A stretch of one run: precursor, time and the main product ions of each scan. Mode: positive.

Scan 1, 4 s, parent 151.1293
mz,intensity
94.0674,4
105.0706,4
108.0750,6
115.9559,4
118.0636,4
120.0803,5
121.0831,8
122.0938,5
128.0157,4
132.0026,8
134.0957,23
135.1034,100
136.1058,17
151.1304,25

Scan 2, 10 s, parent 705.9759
mz,intensity
255.0436,9
300.9323,10
403.7556,8
419.4657,7
425.2122,7
441.8197,9
471.3719,8
519.9506,7
550.9920,7
566.8387,13
622.0115,7
643.6457,9
644.0087,100
645.0143,20

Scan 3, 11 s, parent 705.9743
mz,intensity
295.0096,13
349.8961,11
406.4715,13
408.8302,11
450.1499,11
455.9874,8
505.9731,13
513.9955,10
622.0429,11
644.0145,100
645.0184,35
646.0150,32
685.9681,12
705.9737,16

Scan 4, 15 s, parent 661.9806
mz,intensity
135.0034,4
174.9321,4
218.9559,4
237.9203,5
242.9163,4
298.9572,5
335.8596,5
352.8282,5
410.9495,4
439.8473,4
544.7171,4
659.9832,100
660.0862,5
661.9863,11

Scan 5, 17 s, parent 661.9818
mz,intensity
114.8953,11
180.9076,16
181.0307,12
196.8782,16
203.0562,12
265.8671,11
280.8606,11
298.8327,12
300.8237,12
316.8991,10
383.1214,13
481.0305,12
484.7874,11
659.9802,100

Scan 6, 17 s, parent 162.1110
mz,intensity
103.0350,7
103.0532,9
106.0630,9
118.0867,9
119.0712,7
132.1009,7
135.1012,8
137.0298,7
142.1200,8
144.0364,8
146.0824,11
148.1110,8
160.1158,8
162.1124,100

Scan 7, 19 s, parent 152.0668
mz,intensity
98.9740,5
101.0167,3
119.0190,4
120.0801,6
122.0892,3
132.0094,3
134.0961,18
134.9132,3
135.0298,5
135.1031,69
136.1062,18
136.9249,3
137.0250,4
150.1275,100

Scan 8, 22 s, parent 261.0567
mz,intensity
98.9781,10
136.9286,15
141.0164,10
159.0353,13
174.9899,15
185.9722,10
193.0045,19
216.0178,13
225.0255,10
226.9432,10
229.0338,17
243.0463,13
244.1243,12
261.0565,100

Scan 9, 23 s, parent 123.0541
mz,intensity
97.0517,9
102.9582,5
106.0117,12
123.0544,100

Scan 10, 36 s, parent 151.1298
mz,intensity
94.0635,5
105.0604,5
106.0650,6
108.0811,4
110.0085,6
111.9470,5
120.0795,11
122.0938,5
132.0023,5
132.9600,5
134.0962,45
135.1032,100
136.1037,10
151.1319,5

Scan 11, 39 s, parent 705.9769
mz,intensity
125.9879,9
353.9429,9
376.9077,12
389.8131,12
390.9771,12
540.0170,9
576.6934,12
602.0145,11
607.0835,8
614.4563,8
622.0325,10
644.0084,100
645.0074,17
705.9818,33

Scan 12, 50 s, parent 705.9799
mz,intensity
221.0279,14
325.2147,12
344.0163,15
454.8317,14
491.8323,13
518.8524,12
537.3425,15
586.3639,10
602.0284,18
625.9349,10
643.1049,12
644.0051,100
645.0154,35
705.9891,41

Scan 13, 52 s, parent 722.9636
mz,intensity
445.3446,21
465.0584,28
539.5686,19
543.9972,19
575.3847,20
586.4219,17
614.8363,17
619.3550,21
619.8306,17
621.0502,16
644.0107,100
645.0212,19
660.2260,17
689.8270,24

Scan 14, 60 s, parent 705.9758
mz,intensity
286.9536,9
319.9390,8
383.1697,11
426.9374,9
448.4665,13
455.9914,10
562.0200,11
582.0179,15
603.0156,11
644.0073,100
645.0125,16
658.5244,10
669.0357,14
705.9724,20

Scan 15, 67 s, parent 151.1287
mz,intensity
94.0616,5
106.0609,6
110.0067,6
112.9559,4
120.0781,15
121.0818,5
128.9834,5
132.0033,16
134.0966,41
135.1041,100
136.1077,11
137.1090,5
148.1159,5
151.1306,29

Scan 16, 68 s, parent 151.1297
mz,intensity
65.9324,5
104.0618,5
116.0330,5
118.0635,6
118.9301,5
120.0798,5
123.0985,6
128.0381,6
128.9879,5
132.0021,7
134.0962,40
135.1037,100
136.1045,18
151.1311,32

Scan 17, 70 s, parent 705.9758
mz,intensity
135.0011,13
186.9942,14
301.9203,14
377.8202,12
437.2756,12
518.0007,12
527.1498,12
538.0119,12
550.9964,13
602.0223,16
644.0093,100
645.0068,41
686.9656,10
705.9796,35

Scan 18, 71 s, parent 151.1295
mz,intensity
96.0836,5
107.0708,5
108.0770,5
117.0730,5
120.0793,17
121.0891,5
126.9661,5
132.0025,8
134.0958,32
134.9364,5
135.1044,100
136.1078,15
136.9272,5
151.1296,13

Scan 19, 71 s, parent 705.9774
mz,intensity
340.7979,10
340.8751,8
365.1318,8
387.8786,9
433.8947,8
453.4536,8
533.2953,10
537.6474,8
541.9384,8
601.8727,9
615.9968,11
644.0089,100
645.0182,16
705.9731,9

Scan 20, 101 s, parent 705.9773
mz,intensity
266.8643,8
332.9083,9
376.8152,9
520.0004,8
579.7759,9
582.0112,12
602.0025,12
603.0354,9
612.9826,8
633.0014,9
644.0081,100
645.0242,18
658.9435,8
705.9798,20

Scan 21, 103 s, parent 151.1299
mz,intensity
105.0549,4
105.0692,4
106.0651,6
108.0812,5
110.0077,8
119.0712,5
120.0810,16
128.0246,5
132.0026,6
134.0946,43
135.1033,100
136.1057,4
146.9990,5
151.1307,16

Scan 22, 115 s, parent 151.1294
mz,intensity
110.9763,16
111.0098,6
116.9266,9
120.0821,20
121.0836,6
122.0210,6
124.0431,9
128.0203,6
132.0025,14
134.0943,28
135.1030,100
136.1058,8
138.0217,7
151.1290,31

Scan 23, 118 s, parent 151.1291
mz,intensity
105.0039,8
107.0738,13
110.0077,11
110.9742,9
120.0777,10
130.0207,12
132.0009,21
134.0959,84
134.9387,11
135.1032,100
135.1607,9
136.1068,14
146.9893,11
151.1286,23

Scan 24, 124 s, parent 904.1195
mz,intensity
279.1257,6
281.1343,4
283.1057,22
284.1065,8
364.8810,5
430.9648,4
520.8632,6
552.3805,4
562.1761,8
569.0914,4
644.0104,100
645.0144,10
646.0115,5
701.1381,4

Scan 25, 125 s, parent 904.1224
mz,intensity
283.1052,24
284.1034,10
437.0095,5
461.9821,5
463.9130,5
516.8238,6
552.5299,6
612.8938,5
643.9283,6
644.0068,100
644.1120,5
645.0123,19
646.0158,9
779.8491,5

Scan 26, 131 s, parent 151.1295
mz,intensity
95.0699,7
98.9768,8
118.0613,6
120.0778,10
122.0914,6
123.1007,9
129.0173,7
130.9528,10
131.9980,7
134.0966,33
134.9433,8
135.1046,100
136.1065,10
151.1306,23

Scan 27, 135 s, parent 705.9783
mz,intensity
334.8683,11
375.4218,19
498.0002,12
509.2412,12
518.7303,13
543.7932,11
554.8849,11
582.0398,12
604.9427,12
644.0096,100
645.0157,24
658.8564,12
667.4615,15
705.9833,11

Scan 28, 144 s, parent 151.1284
mz,intensity
103.0511,14
104.0049,11
110.0047,13
118.0700,8
119.0864,12
120.0799,10
122.0920,13
131.9986,10
132.0872,14
134.0944,69
135.1025,100
136.1037,10
149.1131,14
151.1280,53

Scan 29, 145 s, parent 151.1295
mz,intensity
94.0751,6
107.0099,6
108.0770,5
119.0125,6
120.0805,13
126.9639,5
128.0226,6
128.9856,5
132.0016,6
134.0955,38
135.1026,100
136.1039,20
137.1089,7
151.1309,24

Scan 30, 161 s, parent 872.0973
mz,intensity
134.9989,6
251.0829,26
489.0474,6
574.3783,6
586.6296,8
593.7078,6
608.9681,6
614.4667,6
644.0056,100
645.0157,16
646.0024,6
646.5826,7
649.8052,6
775.7642,8

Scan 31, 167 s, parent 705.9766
mz,intensity
314.9956,10
413.9081,8
425.4338,9
557.8853,11
568.2180,12
589.0470,9
596.9418,10
601.3407,10
603.0403,8
619.9697,10
644.0098,100
645.0159,34
659.7765,12
705.9661,16

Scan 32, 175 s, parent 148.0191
mz,intensity
95.0738,12
100.9867,6
106.0026,8
106.0671,12
112.0040,10
116.9309,8
120.0768,11
124.0178,20
132.0014,16
133.1002,13
134.0946,100
134.9434,12
135.1028,88
140.9646,7

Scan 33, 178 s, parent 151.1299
mz,intensity
99.9753,8
110.0101,10
112.0145,11
116.9352,9
119.0170,11
120.0805,25
121.0863,10
122.0968,10
132.0070,9
134.0953,57
135.1025,100
136.1090,24
148.1111,14
151.1299,25

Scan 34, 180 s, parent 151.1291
mz,intensity
91.0594,8
106.0631,8
107.0718,8
110.0084,16
110.9775,9
120.0795,16
128.0145,9
128.9848,9
132.0018,10
134.0948,41
134.9388,15
135.1039,100
136.1069,24
151.1325,44

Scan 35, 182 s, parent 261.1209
mz,intensity
102.0455,11
114.0521,20
120.0796,50
121.0863,12
154.9458,15
170.0683,32
190.1207,12
197.9688,12
203.1264,12
210.9814,11
219.0266,15
231.9356,13
244.9182,19
261.1232,100

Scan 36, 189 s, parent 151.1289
mz,intensity
105.0570,5
110.0061,4
120.0788,16
121.0835,12
122.0541,4
122.0959,7
128.9823,4
130.0617,5
132.0019,9
134.0967,27
135.1040,100
136.1062,11
140.0046,5
151.1297,10

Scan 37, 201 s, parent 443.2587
mz,intensity
195.1201,9
202.9846,10
233.0766,11
233.1251,100
250.9357,9
251.1082,9
254.0018,9
313.2112,9
353.0676,9
381.0225,10
386.8955,10
396.9065,10
399.9893,9
402.1110,10

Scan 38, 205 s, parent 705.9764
mz,intensity
346.1202,17
413.1958,14
413.9810,13
423.4739,13
446.5258,15
456.3359,16
473.9853,13
529.9915,11
537.9167,13
592.9805,12
644.0127,100
645.0110,34
645.2523,12
705.9805,13

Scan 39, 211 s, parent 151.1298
mz,intensity
93.0721,7
112.0060,7
114.0011,7
120.0813,32
121.0819,7
132.0024,7
134.0970,38
135.1041,100
136.1058,27
151.1305,30

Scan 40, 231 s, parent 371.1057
mz,intensity
240.0281,42
247.9112,41
247.9342,72
254.9299,56
286.9303,45
299.9803,46
330.9867,43
338.9954,55
348.0040,42
349.0149,44
357.9987,49
360.0162,44
369.3465,48
371.1061,100

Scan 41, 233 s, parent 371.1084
mz,intensity
107.0883,58
201.9567,78
201.9765,73
246.0034,76
261.0959,62
270.9242,100
270.9621,73
295.1568,54
297.9878,68
305.0619,61
319.0038,68
324.9353,61
338.6816,64
342.9104,57

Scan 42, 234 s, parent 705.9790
mz,intensity
277.1674,13
365.1360,16
443.8091,16
453.3945,12
459.1719,12
501.9477,14
523.8926,14
574.5024,12
582.8422,15
630.6299,13
630.8398,13
644.0076,100
645.0126,28
646.0068,13

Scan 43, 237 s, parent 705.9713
mz,intensity
255.0151,15
388.9223,10
404.9244,10
495.3084,10
519.9373,14
537.9894,10
602.0233,11
639.9957,12
644.0103,100
645.0133,24
646.9879,10
662.0999,13
702.2772,11
703.5588,11

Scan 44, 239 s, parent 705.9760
mz,intensity
356.9488,8
374.9556,8
478.1586,8
498.9337,8
517.5755,8
560.3657,8
566.5023,9
594.1348,10
613.7222,7
622.0233,17
644.0095,100
645.0026,19
647.0061,8
705.9672,8

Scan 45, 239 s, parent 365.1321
mz,intensity
128.9518,13
155.0738,14
158.9676,12
163.0790,14
188.9371,13
190.9531,19
263.9204,13
266.1560,14
273.1530,15
307.8908,13
317.9523,12
335.0069,13
341.2648,13
365.1345,100

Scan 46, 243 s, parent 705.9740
mz,intensity
134.9987,17
351.3571,13
381.9595,13
391.8675,13
475.4816,13
477.9019,14
478.5286,15
509.8126,15
578.4974,17
584.2943,16
614.9555,14
644.0144,100
645.0099,29
705.9664,23

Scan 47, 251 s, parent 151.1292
mz,intensity
93.0664,6
106.0630,6
107.0739,6
110.9785,5
119.0712,7
120.0787,8
128.0156,7
132.0009,7
134.0955,56
135.0336,7
135.1034,100
136.1059,17
146.9966,5
151.1289,31

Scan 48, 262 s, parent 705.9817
mz,intensity
356.8736,12
365.1434,12
376.9197,11
387.9807,17
414.9414,12
429.1282,12
449.9136,14
562.0063,11
565.5741,13
617.8113,12
644.0082,100
645.0103,18
646.0080,12
705.9813,16

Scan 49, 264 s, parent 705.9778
mz,intensity
177.0603,10
379.9279,10
424.9948,8
549.0038,9
559.8334,9
643.6863,11
644.0094,100
645.0154,20
646.0717,8
649.0902,8
662.3865,8
683.9908,10
690.9990,8
705.9690,23

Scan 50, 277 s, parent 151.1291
mz,intensity
91.0537,4
103.0553,4
106.0641,6
110.0141,6
117.0537,5
119.0779,4
120.0800,27
122.0915,5
130.0072,4
132.0034,8
134.0955,26
135.1037,100
136.1076,35
151.1305,18

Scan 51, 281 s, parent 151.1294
mz,intensity
88.0181,4
93.0683,5
110.9722,4
120.0784,17
122.0563,4
128.0224,5
129.9845,7
134.0957,25
134.9424,5
135.1039,100
136.1066,22
138.9610,4
148.1063,8
151.1306,22

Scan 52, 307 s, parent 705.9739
mz,intensity
399.8900,11
420.8734,11
429.0747,11
429.4788,15
447.8813,14
523.0504,11
530.0696,16
540.4387,11
557.9186,17
602.0441,11
622.9072,12
644.0088,100
645.0095,28
705.9717,17

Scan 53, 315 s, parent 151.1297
mz,intensity
108.0813,3
118.0679,3
118.9193,3
120.0804,8
121.0834,7
128.0233,4
134.0965,20
134.9458,3
135.1035,100
136.1082,10
136.1321,3
136.9950,4
139.0502,4
151.1299,15

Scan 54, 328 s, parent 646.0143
mz,intensity
273.9533,3
381.9169,4
383.8484,3
430.8701,4
464.9433,3
492.2615,3
494.9233,3
518.8954,3
533.9396,3
578.3588,3
622.9869,3
627.9743,3
644.0104,100
646.0107,10

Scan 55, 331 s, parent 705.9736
mz,intensity
135.1146,11
248.8083,11
337.9752,10
359.9332,11
461.9271,12
486.9503,11
511.5759,14
555.3739,10
563.5270,17
625.0402,11
644.0110,100
644.1412,14
644.9922,20
645.0241,27

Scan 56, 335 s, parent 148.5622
mz,intensity
97.9677,6
106.0061,13
110.0078,8
119.0735,7
119.9503,7
120.0802,27
124.0158,7
131.0555,8
132.0037,8
133.9834,6
134.0952,43
135.1045,100
136.1059,11
140.0376,7

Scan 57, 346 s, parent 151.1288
mz,intensity
91.0518,6
94.0654,3
110.0082,4
110.9743,4
120.0805,11
121.0836,5
122.0923,4
125.0538,3
134.0960,40
135.0629,3
135.1034,100
136.1078,11
148.1111,4
151.1299,29

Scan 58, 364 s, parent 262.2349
mz,intensity
123.0853,11
141.9115,11
151.9236,11
182.9856,12
186.9210,10
200.1986,12
214.2152,43
215.0393,11
218.0647,12
218.0882,10
228.9568,14
232.9475,15
236.9465,11
262.2367,100

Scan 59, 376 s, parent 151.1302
mz,intensity
102.0436,5
108.0771,4
119.0754,4
120.0792,16
121.0827,4
122.0981,5
128.9858,4
132.0028,5
132.0827,5
134.0958,49
135.1038,100
136.1064,23
141.9565,4
151.1319,15

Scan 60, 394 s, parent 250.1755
mz,intensity
132.0622,20
165.0727,14
166.9369,16
174.9193,13
178.9990,15
188.0247,13
192.0054,14
193.1239,15
227.9493,16
231.1455,16
233.1256,20
240.0899,14
248.0974,16
250.1774,100

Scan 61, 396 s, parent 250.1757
mz,intensity
130.8893,10
154.9535,8
164.9270,8
168.9332,7
174.9693,7
176.9599,7
184.9507,9
191.9861,7
196.9567,9
202.9594,9
210.9618,6
239.9327,10
248.0838,6
250.1773,100

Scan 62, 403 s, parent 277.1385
mz,intensity
135.1124,12
137.9098,14
138.9776,13
158.9302,11
171.1313,15
188.0412,12
189.0249,13
194.9322,12
201.0485,22
219.0502,12
258.9300,13
266.9136,12
275.1702,14
277.1417,100

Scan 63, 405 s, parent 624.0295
mz,intensity
247.9298,4
269.9365,3
331.9539,4
393.9689,9
413.9729,5
415.9716,6
455.9857,6
475.9932,4
477.9911,6
540.0064,15
541.0073,4
558.0184,7
622.0295,100
624.0280,4

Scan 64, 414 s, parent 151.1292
mz,intensity
91.0518,2
104.0497,2
106.0644,3
107.0739,3
113.9651,2
120.0804,9
120.9551,2
121.0838,6
122.0979,2
134.0954,26
135.1039,100
136.0740,2
136.1073,9
151.1317,17

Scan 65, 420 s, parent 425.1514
mz,intensity
160.9285,17
236.9302,14
238.9041,14
259.9268,14
264.9563,14
292.9864,13
295.1946,14
307.2420,13
359.2063,16
372.1057,19
376.1631,13
379.1799,16
397.3314,16
425.1557,100

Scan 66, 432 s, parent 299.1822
mz,intensity
109.0956,10
119.0887,9
133.1003,10
151.1470,8
156.0976,8
166.8597,10
170.9256,9
251.9639,9
258.2833,11
264.9596,8
266.1433,10
272.9428,8
290.0878,10
299.1835,100

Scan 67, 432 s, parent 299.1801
mz,intensity
135.1217,6
158.9277,6
178.0072,7
180.0150,7
180.0897,6
192.9497,7
225.9495,6
239.2396,7
241.2447,6
257.2498,17
283.1204,6
293.9412,7
297.2500,7
299.1828,100

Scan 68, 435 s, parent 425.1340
mz,intensity
168.8775,8
186.9021,8
206.8539,8
211.9832,7
233.9316,7
247.2414,7
267.9225,7
307.2736,10
319.9718,8
336.1523,8
361.9792,8
365.9392,9
382.1779,7
425.1350,100

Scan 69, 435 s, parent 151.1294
mz,intensity
91.0557,4
105.0694,4
107.0743,4
117.0596,4
118.0702,3
119.0693,3
121.0800,4
123.0634,3
133.0269,3
134.0958,47
135.1031,100
136.1059,18
148.1099,6
151.1310,41

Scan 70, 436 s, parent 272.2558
mz,intensity
100.0747,14
100.9909,3
105.0755,4
118.0843,3
148.9506,3
237.9516,3
237.9731,3
239.1104,3
246.9786,3
250.0281,3
254.2470,100
255.2491,28
256.2465,4
272.2581,79

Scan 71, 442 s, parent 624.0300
mz,intensity
289.9436,3
331.9582,3
393.9704,4
413.9751,4
415.9733,3
455.9850,6
457.9891,3
475.9977,5
477.9847,5
540.0073,15
558.0128,6
559.0235,3
621.4213,3
622.0293,100

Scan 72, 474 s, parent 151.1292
mz,intensity
106.0620,3
107.0769,4
108.0829,3
115.0542,4
120.0800,13
121.0888,4
132.0058,3
133.0111,3
134.0961,50
135.1038,100
136.1056,22
148.1129,6
149.0575,3
151.1306,30

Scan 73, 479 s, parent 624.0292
mz,intensity
269.9356,3
331.9540,3
351.9590,3
393.9724,3
415.9734,3
455.9886,4
456.9923,2
457.9785,3
475.9920,5
477.9941,5
540.0062,11
558.0165,5
622.0280,100
624.0270,2

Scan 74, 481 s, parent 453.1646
mz,intensity
122.1004,7
237.8655,7
270.9212,7
293.8558,6
301.1848,7
357.9011,8
383.0341,8
404.9848,6
409.0843,9
413.0629,9
414.2692,6
416.1711,7
427.9215,8
453.1667,100

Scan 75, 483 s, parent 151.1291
mz,intensity
106.0647,3
107.0719,3
108.0834,3
115.0534,3
118.0658,3
120.0802,13
132.0013,2
132.0874,3
134.0963,40
135.1038,100
136.1062,17
138.0897,3
139.0549,3
151.1307,17

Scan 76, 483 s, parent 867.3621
mz,intensity
147.9902,13
293.1670,12
368.3950,11
453.1660,100
454.1735,41
455.1588,16
505.4590,15
507.1159,13
648.3711,11
679.0713,12
705.9850,11
721.6815,10
796.4612,12
807.6945,11

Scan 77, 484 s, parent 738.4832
mz,intensity
110.0684,7
323.0299,6
325.1832,6
414.8649,7
418.8307,8
437.1916,100
438.1948,40
438.2593,6
439.1960,8
440.2072,7
508.8969,7
622.0439,7
644.0163,15
650.3846,6

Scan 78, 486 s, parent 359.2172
mz,intensity
141.0145,12
209.8904,7
226.0303,6
256.9705,6
284.9783,7
288.9878,8
297.8919,6
311.9560,8
315.1024,6
318.9579,12
330.2452,6
339.1912,8
357.1599,6
359.2172,100

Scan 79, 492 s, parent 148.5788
mz,intensity
93.0549,3
94.0656,2
106.0020,5
108.0826,3
116.9720,2
119.0692,3
120.0802,11
122.0983,3
123.0987,3
124.0116,6
132.0048,3
134.0951,27
135.1035,100
136.1076,8

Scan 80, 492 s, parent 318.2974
mz,intensity
118.0885,4
129.0672,3
131.0875,4
170.9984,4
192.9855,4
242.2538,4
256.2594,5
270.2776,17
271.2768,4
271.3026,4
298.1872,5
299.1916,4
300.2942,4
318.2999,100

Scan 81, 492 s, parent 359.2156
mz,intensity
105.0693,9
158.9677,9
183.9777,10
186.9183,9
204.9460,10
220.9485,10
230.9578,10
264.9530,12
306.0918,9
318.3430,11
331.2086,9
357.2030,17
357.2988,9
359.2188,100

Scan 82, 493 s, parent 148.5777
mz,intensity
105.0591,5
106.0051,10
107.0928,4
119.0735,6
120.0786,10
122.0586,5
122.1035,4
124.0145,7
132.0080,4
133.0911,4
134.0952,48
134.1263,4
135.1035,100
136.1064,11

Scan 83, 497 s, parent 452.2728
mz,intensity
111.1128,13
135.1147,14
155.1418,11
216.0605,13
299.0162,12
301.9071,15
306.8933,13
311.2558,100
312.2618,15
332.8724,13
346.9432,16
359.2417,12
393.0230,12
448.8720,14

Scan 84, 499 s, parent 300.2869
mz,intensity
99.9873,6
115.0000,6
129.0694,5
163.1452,5
180.0388,5
241.9436,6
246.9439,5
257.2423,8
259.1668,5
279.9744,8
281.2246,5
282.2779,100
283.2810,12
300.2874,55

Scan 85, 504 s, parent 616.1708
mz,intensity
273.2554,8
319.1926,8
330.0066,9
332.9525,8
453.5479,9
458.1795,8
498.1424,13
547.0759,8
557.1616,58
558.1640,19
559.1685,9
569.4010,8
614.1853,16
616.1740,100

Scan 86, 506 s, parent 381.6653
mz,intensity
136.9275,76
149.0599,77
183.9806,78
184.0076,100
227.9854,94
238.9904,94
260.8904,78
274.8896,92
307.9684,96
321.2868,78
360.0053,85
361.0294,79
369.0104,87
370.0319,85

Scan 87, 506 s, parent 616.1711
mz,intensity
285.2542,8
294.9623,8
337.1198,8
348.3608,9
370.3343,8
438.9846,8
440.2200,9
498.1504,9
544.1795,9
557.1592,82
558.1647,37
559.1734,14
614.1837,9
616.1760,100

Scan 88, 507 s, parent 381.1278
mz,intensity
142.9448,7
149.0623,9
160.9791,9
221.0344,8
276.1714,8
283.2108,8
312.0891,11
313.2091,8
316.0889,10
317.1123,8
322.1148,11
331.2212,8
360.2460,10
381.1309,100

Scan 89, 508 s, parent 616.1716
mz,intensity
258.0084,5
323.1050,5
336.8056,6
389.2131,6
447.9576,6
454.0140,5
498.1803,6
543.1198,5
557.1663,57
558.1655,30
581.9880,7
598.9774,6
614.1822,9
616.1771,100

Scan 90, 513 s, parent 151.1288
mz,intensity
106.0633,2
117.0581,1
119.0690,3
120.0789,15
122.0946,3
130.0655,2
132.0863,2
134.0955,32
134.9898,2
135.1039,100
136.1074,12
148.1082,2
149.1191,2
151.1311,16

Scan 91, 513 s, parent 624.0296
mz,intensity
204.9710,2
289.9404,3
291.9371,3
292.9252,3
331.9508,3
393.9697,7
415.9698,4
455.9870,4
475.9915,5
477.9898,5
540.0030,16
558.0134,4
622.0288,100
624.0355,4

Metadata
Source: Fusobacterium periodonticum
MS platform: maXis
Preparation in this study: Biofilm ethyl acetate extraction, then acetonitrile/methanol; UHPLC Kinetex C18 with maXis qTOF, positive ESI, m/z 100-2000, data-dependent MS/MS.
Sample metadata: material: biofilm extract
Project: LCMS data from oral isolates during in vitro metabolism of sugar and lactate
